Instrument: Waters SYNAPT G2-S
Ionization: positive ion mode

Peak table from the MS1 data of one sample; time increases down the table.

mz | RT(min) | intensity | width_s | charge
550.604 | 23.80 | 6.1e2 | 11 | -
237.050 | 23.81 | 7.8e2 | 9 | -
1024.240 | 23.81 | 5.0e2 | 9 | 1
445.077 | 23.81 | 3.8e2 | 16 | -
1098.274 | 23.82 | 5.7e2 | 12 | -
279.128 | 23.84 | 3.9e2 | 9 | -
337.084 | 23.84 | 6.5e2 | 17 | -
487.486 | 23.84 | 7.1e2 | 8 | -
446.035 | 23.84 | 6.1e2 | 32 | -
237.058 | 23.84 | 5.1e2 | 4 | -
297.138 | 23.84 | 4.6e2 | 6 | -
212.089 | 23.85 | 5.3e2 | 9 | -
751.197 | 23.85 | 4.4e2 | 12 | -
1172.286 | 23.87 | 5.9e2 | 23 | -
910.215 | 23.87 | 7.7e2 | 9 | 1
801.203 | 23.87 | 5.7e2 | 12 | 1
230.241 | 23.88 | 5.3e2 | 10 | -
281.042 | 23.88 | 4.6e2 | 23 | -
689.166 | 23.88 | 4.1e2 | 33 | -
285.324 | 23.88 | 3.7e2 | 4 | -
1173.281 | 23.89 | 5.5e2 | 18 | -
81.070 | 23.92 | 3.9e2 | 3 | -
688.176 | 23.92 | 7.2e2 | 5 | -
1132.258 | 23.92 | 5.5e2 | 5 | -
503.028 | 23.92 | 4.1e2 | 11 | -
1059.232 | 23.92 | 3.7e2 | 12 | -
876.222 | 23.93 | 8.1e2 | 7 | -
539.141 | 23.93 | 6.5e2 | 4 | -
297.137 | 23.93 | 5.8e2 | 6 | -
415.019 | 23.93 | 4.4e2 | 3 | -
499.039 | 23.93 | 4.1e2 | 4 | -
801.208 | 23.96 | 5.4e2 | 15 | -
1128.269 | 23.97 | 8.3e2 | 2 | -
910.222 | 23.97 | 6.6e2 | 9 | -
262.054 | 23.97 | 6.5e2 | 22 | -
178.055 | 23.98 | 4.0e2 | 7 | -
877.220 | 24.05 | 4.9e2 | 5 | -
799.215 | 24.05 | 6.9e2 | 9 | -
1024.266 | 24.06 | 6.5e2 | 6 | -
1054.258 | 24.06 | 6.5e2 | 7 | -
984.229 | 24.09 | 8.0e2 | 12 | -
362.355 | 24.09 | 4.2e2 | 19 | -
1169.300 | 24.11 | 4.2e2 | 6 | -
258.271 | 24.12 | 5.3e2 | 5 | -
1025.251 | 24.12 | 4.9e2 | 18 | -
801.215 | 24.13 | 6.1e2 | 5 | -
337.082 | 24.13 | 4.8e2 | 8 | -
1173.285 | 24.13 | 4.5e2 | 4 | -
909.205 | 24.13 | 8.3e2 | 4 | -
326.954 | 24.13 | 3.7e2 | 3 | -
1098.283 | 24.13 | 5.8e2 | 2 | -
503.086 | 24.13 | 4.4e2 | 5 | -
326.368 | 24.15 | 5.6e2 | 2 | -
751.197 | 24.15 | 4.5e2 | 5 | -
445.077 | 24.18 | 4.5e2 | 6 | -
763.181 | 24.19 | 5.7e2 | 1 | -
515.522 | 24.19 | 5.6e2 | 4 | -
1025.261 | 24.19 | 5.0e2 | 5 | -
217.046 | 24.19 | 4.7e2 | 4 | -
951.247 | 24.19 | 4.5e2 | 1 | -
800.210 | 24.19 | 7.4e2 | 6 | -
1172.283 | 24.19 | 5.7e2 | 8 | 1
501.033 | 24.19 | 5.2e2 | 19 | -
1022.244 | 24.20 | 7.0e2 | 7 | -
949.228 | 24.20 | 6.4e2 | 8 | -
237.058 | 24.20 | 3.8e2 | 7 | -
911.212 | 24.22 | 4.2e2 | 6 | -
1096.284 | 24.23 | 4.4e2 | 6 | -
161.047 | 24.29 | 4.1e2 | 6 | -
876.234 | 24.29 | 4.9e2 | 3 | -
242.277 | 24.30 | 6.4e2 | 18 | -
447.113 | 24.30 | 6.2e2 | 12 | -
539.143 | 24.30 | 4.7e2 | 7 | -
497.040 | 24.30 | 3.9e2 | 4 | -
326.368 | 24.32 | 3.7e2 | 6 | -
550.605 | 24.32 | 6.6e2 | 7 | -
1099.266 | 24.32 | 5.2e2 | 5 | -
104.999 | 24.32 | 4.1e2 | 13 | -
444.039 | 24.33 | 5.2e2 | 16 | -
445.077 | 24.33 | 4.1e2 | 10 | -
219.007 | 24.35 | 3.9e2 | 3 | -
985.225 | 24.35 | 4.6e2 | 4 | -
324.956 | 24.35 | 4.3e2 | 6 | -
1172.288 | 24.36 | 5.4e2 | 8 | -
119.014 | 24.36 | 5.4e2 | 2 | -
614.159 | 24.37 | 7.9e2 | 3 | -
349.103 | 24.37 | 4.6e2 | 2 | -
1058.254 | 24.37 | 4.3e2 | 5 | -
1173.284 | 24.39 | 4.0e2 | 8 | -
329.000 | 24.39 | 4.0e2 | 2 | -
1098.278 | 24.40 | 5.2e2 | 5 | -
324.184 | 24.43 | 4.9e2 | 7 | -
281.143 | 24.43 | 4.0e2 | 22 | -
447.117 | 24.43 | 3.7e2 | 7 | -
874.219 | 24.43 | 8.1e2 | 3 | -
1097.288 | 24.46 | 4.6e2 | 3 | -
1130.249 | 24.47 | 7.9e2 | 5 | -
337.086 | 24.47 | 6.6e2 | 6 | -
1172.266 | 24.47 | 5.6e2 | 3 | -
501.036 | 24.47 | 4.7e2 | 2 | -
1099.272 | 24.49 | 5.3e2 | 1 | -
876.219 | 24.49 | 5.2e2 | 3 | -
551.607 | 24.49 | 5.1e2 | 1 | -
1058.241 | 24.49 | 7.3e2 | 13 | -
1025.259 | 24.49 | 5.9e2 | 4 | -
263.099 | 24.49 | 5.8e2 | 13 | -
1095.284 | 24.49 | 4.9e2 | 4 | -
550.606 | 24.50 | 6.1e2 | 7 | -
230.241 | 24.50 | 4.8e2 | 22 | -
689.169 | 24.50 | 4.5e2 | 13 | -
836.208 | 24.54 | 4.6e2 | 6 | -
71.050 | 24.54 | 4.3e2 | 9 | -
799.215 | 24.56 | 5.9e2 | 10 | -
115.020 | 24.56 | 7.7e2 | 5 | -
313.029 | 24.56 | 6.4e2 | 5 | -
499.033 | 24.56 | 4.8e2 | 8 | -
519.115 | 24.60 | 5.0e2 | 9 | -
1058.242 | 24.60 | 7.6e2 | 11 | -
279.125 | 24.60 | 3.7e2 | 5 | -
176.070 | 24.61 | 4.5e2 | 3 | -
337.082 | 24.61 | 3.8e2 | 6 | -
949.223 | 24.62 | 4.6e2 | 5 | -
1130.245 | 24.63 | 5.4e2 | 4 | -
911.219 | 24.63 | 4.6e2 | 12 | -
285.327 | 24.63 | 3.7e2 | 6 | -
1170.301 | 24.64 | 3.9e2 | 4 | -
444.038 | 24.66 | 4.8e2 | 8 | -
240.226 | 24.66 | 4.4e2 | 7 | -
1133.266 | 24.66 | 4.0e2 | 5 | -
984.231 | 24.66 | 8.1e2 | 10 | -
237.051 | 24.66 | 7.8e2 | 10 | -
910.213 | 24.67 | 8.2e2 | 7 | -
1024.270 | 24.67 | 5.8e2 | 2 | -
1172.283 | 24.67 | 6.3e2 | 5 | -
136.010 | 24.67 | 5.2e2 | 1 | -
1059.246 | 24.68 | 3.9e2 | 6 | -
799.210 | 24.68 | 7.9e2 | 7 | -
115.019 | 24.68 | 7.0e2 | 8 | -
445.077 | 24.68 | 5.7e2 | 5 | -
237.058 | 24.69 | 4.8e2 | 9 | -
337.085 | 24.72 | 5.2e2 | 14 | -
279.128 | 24.72 | 4.7e2 | 12 | -
230.242 | 24.73 | 4.5e2 | 4 | -
1131.273 | 24.73 | 4.1e2 | 8 | -
1173.286 | 24.73 | 3.8e2 | 7 | -
983.213 | 24.79 | 4.7e2 | 6 | -
237.048 | 24.79 | 4.6e2 | 6 | -
950.226 | 24.79 | 3.9e2 | 8 | -
762.191 | 24.81 | 5.7e2 | 7 | -
1097.284 | 24.82 | 4.2e2 | 8 | -
1025.244 | 24.83 | 4.5e2 | 6 | -
497.037 | 24.84 | 4.5e2 | 6 | -
951.246 | 24.84 | 4.4e2 | 3 | -
1095.257 | 24.84 | 5.6e2 | 10 | -
173.059 | 24.84 | 4.2e2 | 1 | -
951.233 | 24.85 | 6.3e2 | 7 | 1
836.186 | 24.85 | 4.9e2 | 9 | -
520.115 | 24.91 | 4.4e2 | 3 | -
1024.260 | 24.92 | 8.1e2 | 2 | 1
447.111 | 24.93 | 4.3e2 | 3 | -
